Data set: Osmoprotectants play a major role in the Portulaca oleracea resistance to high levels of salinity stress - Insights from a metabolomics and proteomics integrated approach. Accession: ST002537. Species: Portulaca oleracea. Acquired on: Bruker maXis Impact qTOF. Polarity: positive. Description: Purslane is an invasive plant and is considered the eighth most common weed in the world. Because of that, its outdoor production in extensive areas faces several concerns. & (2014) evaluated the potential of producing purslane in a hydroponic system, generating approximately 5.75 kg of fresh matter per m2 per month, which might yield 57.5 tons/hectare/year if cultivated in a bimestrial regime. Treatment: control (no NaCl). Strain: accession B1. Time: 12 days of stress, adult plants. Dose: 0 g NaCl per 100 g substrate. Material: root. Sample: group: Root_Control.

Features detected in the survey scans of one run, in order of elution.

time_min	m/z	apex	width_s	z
14.99	360.1	1.6e3	6	-
15.00	222.0	1.6e3	5	-
15.01	522.1	2.3e3	5	-
15.01	281.2	1.8e3	3	-
15.01	378.2	1.6e3	5	-
15.02	345.1	1.8e3	6	-
15.02	100.1	1.5e3	4	-
15.02	99.1	1.1e3	2	-
15.03	263.2	1.3e3	4	-
15.03	477.8	1.2e3	3	-
15.04	100.1	1.6e3	3	-
15.07	310.3	1.9e3	7	-
15.08	420.1	1.4e3	3	-
15.08	222.0	1.2e3	2	-
15.09	446.7	1.4e3	2	-
15.09	316.6	1.3e3	2	-
15.09	672.5	1.7e3	6	-
15.10	280.2	1.8e3	7	-
15.10	447.2	1.7e3	2	-
15.11	294.1	1.5e3	4	-
15.13	217.1	1.4e3	3	-
15.15	477.8	1.4e3	4	-
15.17	551.6	1.5e3	6	-
15.17	263.9	1.7e3	9	-
15.17	238.1	1.4e3	3	-
15.19	116.0	1.6e3	8	-
15.20	201.0	1.4e3	3	-
15.21	111.0	1.7e3	13	-
15.21	141.1	1.6e3	2	-
15.22	226.2	1.8e3	21	-
15.22	162.0	1.3e3	4	-
15.23	150.1	2.0e3	4	-
15.23	265.3	1.9e3	7	-
15.23	328.3	1.3e3	2	-
15.24	283.3	2.3e3	6	-
15.24	384.3	1.4e3	9	-
15.25	280.3	1.1e3	2	-
15.26	771.5	1.3e3	3	-
15.27	226.2	1.9e3	3	-
15.28	766.5	1.8e3	6	-
15.28	238.1	1.5e3	4	-
15.29	141.1	1.9e3	4	-
15.29	353.3	1.5e3	4	-
15.29	317.3	2.2e3	10	-
15.30	226.2	2.0e3	33	-
15.30	130.2	1.8e3	15	-
15.31	323.1	2.1e3	38	-
15.31	371.2	1.5e3	3	-
15.32	327.2	2.1e3	2	-
15.32	250.2	1.3e3	3	-
15.32	349.2	1.7e3	3	-
15.32	699.4	1.5e3	5	-
15.32	280.3	1.1e3	2	-
15.33	361.3	2.3e3	12	-
15.33	238.1	1.5e3	2	-
15.34	331.1	2.2e3	3	-
15.34	548.4	2.2e3	18	-
15.34	393.3	2.0e3	10	-
15.35	655.4	2.4e3	6	-
15.35	284.3	2.1e3	2	-
15.35	293.2	1.4e3	3	-
15.36	512.4	1.4e3	6	-
15.36	280.3	1.3e3	2	-
15.37	219.1	2.4e3	4	-
15.37	730.5	1.9e3	6	-
15.37	429.3	1.8e3	8	-
15.37	556.4	1.4e3	2	-
15.37	573.4	1.4e3	4	-
15.38	468.4	1.4e3	5	-
15.38	529.4	1.9e3	3	-
15.39	268.1	1.5e3	3	-
15.39	459.4	2.1e3	4	-
15.39	284.3	1.9e3	6	-
15.39	340.4	1.2e3	4	-
15.40	523.5	2.1e3	22	-
15.40	443.3	1.5e3	4	-
15.40	370.3	2.3e3	5	-
15.40	485.3	1.8e3	5	-
15.40	479.3	1.4e3	4	-
15.41	353.3	1.7e3	4	-
15.41	393.3	2.0e3	10	-
15.41	271.2	1.9e3	3	-
15.41	363.3	1.4e3	5	-
15.42	385.3	2.3e3	11	-
15.42	414.3	2.3e3	5	-
15.43	391.2	2.0e3	5	-
15.43	477.8	1.4e3	7	-
15.43	429.3	1.8e3	9	-
15.44	238.1	1.6e3	3	-
15.44	145.0	1.3e3	4	-
15.44	329.2	1.8e3	3	-
15.44	162.0	1.3e3	3	-
15.45	341.3	2.2e3	15	-
15.45	556.4	1.3e3	4	-
15.45	411.3	1.3e3	3	-
15.46	385.3	1.7e3	5	-
15.48	551.6	2.2e3	47	-
15.48	523.6	1.9e3	31	-
15.49	494.6	1.3e3	3	-
15.50	238.1	2.0e3	4	-
